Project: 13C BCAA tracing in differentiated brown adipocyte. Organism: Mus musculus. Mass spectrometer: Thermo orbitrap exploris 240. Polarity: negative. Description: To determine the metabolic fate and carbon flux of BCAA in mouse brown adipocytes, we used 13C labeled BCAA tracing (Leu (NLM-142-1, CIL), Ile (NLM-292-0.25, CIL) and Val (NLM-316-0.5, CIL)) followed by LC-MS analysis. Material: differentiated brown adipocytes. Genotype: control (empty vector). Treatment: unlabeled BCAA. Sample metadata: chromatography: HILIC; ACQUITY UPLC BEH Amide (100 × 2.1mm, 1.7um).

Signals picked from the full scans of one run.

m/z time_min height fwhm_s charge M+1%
124.9841 4.65 1.8e5 17 - -
100.0040 4.65 1.6e5 57 - -
164.0214 4.65 1.4e5 41 - -
281.0602 4.65 1.1e5 5 - -
101.0244 4.67 1.1e6 12 1 5
111.0201 4.67 4.8e5 8 - -
179.0381 4.67 1.0e5 7 - -
134.0473 4.68 8.1e5 7 - -
119.0350 4.68 3.6e5 7 - -
599.3213 4.68 1.7e5 5 1 25
129.0307 4.68 1.3e5 6 - -
217.0031 4.69 8.1e5 12 - -
155.0018 4.69 5.5e5 7 - -
597.3052 4.69 2.8e5 5 1 37
526.1657 4.71 1.1e6 6 1 23
190.0373 4.71 4.9e5 7 - -
169.8337 4.71 2.5e5 7 - -
177.9993 4.71 1.9e5 27 - -
341.0324 4.71 1.8e5 4 - -
127.0013 4.71 1.1e5 10 - -
171.8317 4.71 9.5e4 7 - -
165.8374 4.71 9.5e4 4 - -
187.0381 4.71 9.2e4 5 - -
163.8403 4.71 8.2e4 6 - -
343.0293 4.71 8.1e4 3 - -
242.0784 4.72 2.8e5 5 1 10
585.3051 4.72 1.6e5 4 1 31
179.0381 4.72 1.2e5 3 - -
185.0432 4.73 1.1e5 4 - -
306.0582 4.75 3.7e5 5 1 12
571.2895 4.75 1.9e5 4 1 32
328.0402 4.75 1.0e5 5 - -
221.0124 4.76 6.1e5 3 - -
114.9364 4.76 5.0e5 21 - -
111.0201 4.76 4.7e5 5 - -
569.2738 4.76 1.3e5 4 - -
192.9586 4.76 9.6e4 16 - -
170.8333 4.76 8.3e4 15 - -
217.0031 4.79 9.2e5 7 1 7
219.9776 4.79 1.4e5 16 - -
229.0079 4.79 1.0e5 9 - -
174.9925 4.79 9.6e4 22 - -
299.0064 4.80 1.4e5 17 - -
179.0381 4.80 1.1e5 10 - -
321.0917 4.83 5.3e5 3 - -
144.0303 4.83 2.1e5 8 - -
185.0125 4.83 1.6e5 3 - -
126.0197 4.83 1.4e5 9 - -
88.0040 4.83 1.3e5 4 - -
111.0201 4.85 4.7e5 11 - -
305.0564 4.85 4.2e5 21 - -
368.0515 4.85 2.8e5 12 - -
194.9060 4.85 1.9e5 5 - -
99.0064 4.86 1.1e5 11 - -
143.9915 4.87 9.1e4 28 - -
130.0510 4.93 6.1e5 2 - -
116.9345 4.93 5.1e5 14 - -
155.0018 4.94 6.7e5 17 - -
202.0719 4.94 2.6e5 3 - -
341.0834 4.94 2.1e5 7 1 13
180.0415 4.94 9.9e4 5 - -
182.9887 4.94 8.6e4 74 - -
147.0452 4.96 1.0e6 4 1 10
246.0749 4.96 6.5e5 7 1 10
87.0200 4.96 5.7e5 7 - -
351.1322 4.96 2.4e5 4 - -
322.0611 4.96 2.3e5 8 1 15
204.0641 4.96 1.7e5 5 - -
249.0493 4.96 1.5e5 7 - -
276.0661 4.96 1.5e5 9 - -
224.0677 4.96 1.4e5 17 - -
526.1657 4.96 1.3e5 5 1 40
275.0346 4.96 1.2e5 7 - -
116.0354 4.96 1.1e5 5 - -
450.0858 4.96 1.0e5 4 - -
427.1186 4.96 1.0e5 4 - -
319.0898 4.96 1.0e5 12 - -
135.0506 4.96 9.9e4 48 - -
262.0488 4.96 8.0e4 7 - -
328.0782 4.96 7.8e4 10 - -
162.0561 4.96 7.7e4 4 - -
212.8348 4.97 8.3e5 5 - -
171.1157 4.97 8.3e5 4 - -
214.8329 4.97 8.2e5 5 - -
125.9003 4.97 7.7e5 33 - -
147.9466 4.97 5.3e5 12 - -
125.8992 4.97 4.9e5 22 - -
344.1347 4.97 4.8e5 5 1 14
203.8690 4.97 4.2e5 10 - -
429.1544 4.97 4.1e5 3 - -
261.0413 4.97 3.8e5 4 - -
205.8672 4.97 3.7e5 10 - -
288.0604 4.97 3.4e5 4 1 15
127.8974 4.97 3.3e5 39 - -
390.1433 4.97 3.1e5 3 1 25
216.8302 4.97 3.0e5 5 - -
324.0510 4.97 2.6e5 17 1 13
294.0404 4.97 2.5e5 6 - -
149.9448 4.97 2.5e5 12 - -
336.0623 4.97 2.1e5 7 - -
150.0157 4.97 2.1e5 7 - -
273.0666 4.97 1.7e5 8 - -
213.0517 4.97 1.6e5 7 - -
263.0385 4.97 1.4e5 4 - -
256.0941 4.97 1.3e5 10 - -
238.8775 4.97 1.3e5 16 - -
260.0597 4.97 1.3e5 4 - -
222.0303 4.97 1.0e5 9 - -
357.0353 4.97 9.4e4 6 - -
286.0506 4.97 9.2e4 16 - -
299.0706 4.97 8.2e4 3 - -
208.9346 4.97 7.8e4 12 - -
136.8632 4.97 7.7e4 4 - -
207.8655 4.97 7.5e4 11 - -
130.0510 4.98 9.9e5 5 1 6
330.1159 4.98 2.1e5 4 - -
183.0159 4.98 1.8e5 4 - -
321.0513 4.98 1.4e5 11 1 34
383.1456 4.98 1.4e5 3 - -
88.0404 4.98 1.1e5 7 - -
195.0411 4.98 9.8e4 6 - -
256.0595 5.00 3.7e5 7 1 10
179.0381 5.00 1.4e5 7 - -
404.0639 5.01 8.0e4 5 - -
151.0612 5.04 1.1e6 3 - -
356.1114 5.04 1.0e5 4 - -
160.0616 5.05 1.1e6 7 1 5
155.0018 5.05 7.0e5 8 - -
101.0244 5.05 6.4e5 22 - -
111.0201 5.05 4.6e5 31 1 7
216.0877 5.05 4.6e5 2 - -
383.1305 5.05 3.3e5 4 1 13
89.0255 5.05 2.6e5 3 - -
86.0247 5.05 1.5e5 6 - -
179.0381 5.05 1.5e5 9 - -
201.0882 5.05 1.4e5 6 - -
226.0753 5.05 9.7e4 4 - -
222.0983 5.05 9.5e4 4 - -
136.8632 5.05 9.4e4 7 - -
89.0265 5.05 9.4e4 5 - -
269.0881 5.05 9.4e4 5 - -
283.1641 5.05 9.2e4 3 - -
294.0938 5.05 8.4e4 5 - -
370.0795 5.05 8.1e4 7 - -
179.0561 5.07 9.3e5 9 1 6
197.0430 5.07 6.4e5 24 - -
212.0905 5.07 5.0e5 4 1 9
285.0941 5.07 4.7e5 4 1 8
282.0846 5.07 2.6e5 4 - -
310.1510 5.07 2.6e5 4 - -
288.0768 5.07 2.6e5 5 1 15
367.1052 5.07 2.0e5 11 1 19
161.0455 5.07 1.8e5 15 - -
113.0245 5.07 1.7e5 11 - -
258.0751 5.07 1.3e5 5 - -
146.0282 5.07 1.1e5 5 - -
143.0350 5.07 1.1e5 9 - -
116.9286 5.07 1.0e5 13 - -
209.9492 5.07 7.8e4 7 - -
185.0126 5.07 7.6e4 5 - -
279.0836 5.08 5.4e5 4 - -
217.0911 5.08 1.7e5 6 - -
116.9725 5.08 1.2e5 11 - -
396.1509 5.08 1.2e5 4 - -
146.0459 5.09 6.4e5 5 1 6
161.0092 5.09 1.2e5 6 - -
326.1096 5.09 1.2e5 3 - -
180.0336 5.09 7.6e4 6 - -
330.1158 5.11 4.4e5 4 1 9
186.0456 5.12 4.4e5 4 - -
303.0966 5.12 1.6e5 4 - -
192.9585 5.12 1.0e5 8 - -
276.0621 5.13 8.9e5 9 - -
134.8947 5.13 5.4e5 3 - -
132.8679 5.13 4.5e5 22 - -
245.0433 5.13 3.7e5 3 - -
88.0403 5.13 3.5e5 2 - -
96.9698 5.13 3.0e5 4 - -
278.0593 5.13 2.8e5 8 - -
134.8648 5.13 2.5e5 22 - -
170.0239 5.13 2.4e5 3 - -
136.8917 5.13 1.6e5 7 - -
134.8662 5.13 1.4e5 23 - -
297.0319 5.13 1.1e5 5 - -
247.0403 5.13 9.4e4 3 - -
361.0392 5.13 8.4e4 8 - -
398.1666 5.15 9.5e5 5 1 16
322.0774 5.15 9.4e5 9 1 8
435.1984 5.15 3.2e5 9 1 14
365.1562 5.15 2.3e5 3 - -
406.1524 5.15 2.0e5 4 1 22
385.0726 5.15 2.0e5 8 - -
372.1064 5.15 1.5e5 3 - -
194.0459 5.15 1.3e5 8 - -
364.1236 5.15 1.3e5 9 - -
300.0279 5.15 7.9e4 7 - -
202.0850 5.16 9.7e5 9 - -
202.0725 5.16 8.1e5 4 - -
218.1104 5.16 6.9e5 8 - -
88.0404 5.16 6.1e5 4 - -
